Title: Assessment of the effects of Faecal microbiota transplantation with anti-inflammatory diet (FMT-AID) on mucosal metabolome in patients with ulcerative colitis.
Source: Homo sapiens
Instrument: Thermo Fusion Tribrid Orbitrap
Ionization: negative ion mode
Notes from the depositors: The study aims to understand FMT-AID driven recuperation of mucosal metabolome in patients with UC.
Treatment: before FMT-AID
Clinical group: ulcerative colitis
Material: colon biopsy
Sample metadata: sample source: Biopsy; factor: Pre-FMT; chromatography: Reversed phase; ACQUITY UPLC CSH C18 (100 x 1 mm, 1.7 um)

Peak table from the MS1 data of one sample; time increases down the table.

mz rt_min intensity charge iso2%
134.9217 12.12 1.4e4 - -
233.0671 12.12 1.3e4 - -
182.9000 12.12 1.3e4 - -
506.1966 12.12 1.2e4 - -
396.8770 12.12 1.2e4 - -
334.9066 12.12 1.2e4 - -
250.8876 12.12 9.2e3 - -
334.9690 12.12 8.6e3 - -
638.8348 12.12 8.3e3 - -
230.9559 12.15 8.8e4 - -
446.9060 12.15 5.9e4 - -
233.0573 12.15 2.8e4 - -
266.0180 12.15 2.2e4 - -
458.8616 12.15 2.1e4 - -
204.9566 12.15 2.1e4 - -
280.9381 12.15 1.7e4 - -
238.0776 12.15 1.7e4 - -
582.8812 12.15 1.4e4 - -
302.8994 12.15 1.4e4 - -
266.0532 12.15 1.4e4 - -
251.0309 12.15 1.2e4 - -
439.3544 12.15 1.1e4 - -
247.0647 12.15 9.8e3 - -
498.8478 12.15 9.6e3 - -
318.8752 12.15 9.4e3 - -
184.9503 12.15 9.3e3 - -
386.8625 12.15 7.8e3 - -
232.9148 12.18 5.5e4 - -
266.0362 12.18 5.0e4 2 -
368.8898 12.18 3.4e4 - -
242.9759 12.18 3.2e4 - -
384.9356 12.18 3.1e4 - -
306.9193 12.18 2.9e4 - -
284.8777 12.18 1.8e4 - -
294.8854 12.18 1.6e4 - -
248.0726 12.18 1.6e4 - -
100.9353 12.18 1.5e4 - -
323.1248 12.18 1.4e4 - -
224.0619 12.18 1.4e4 - -
266.9193 12.18 1.4e4 - -
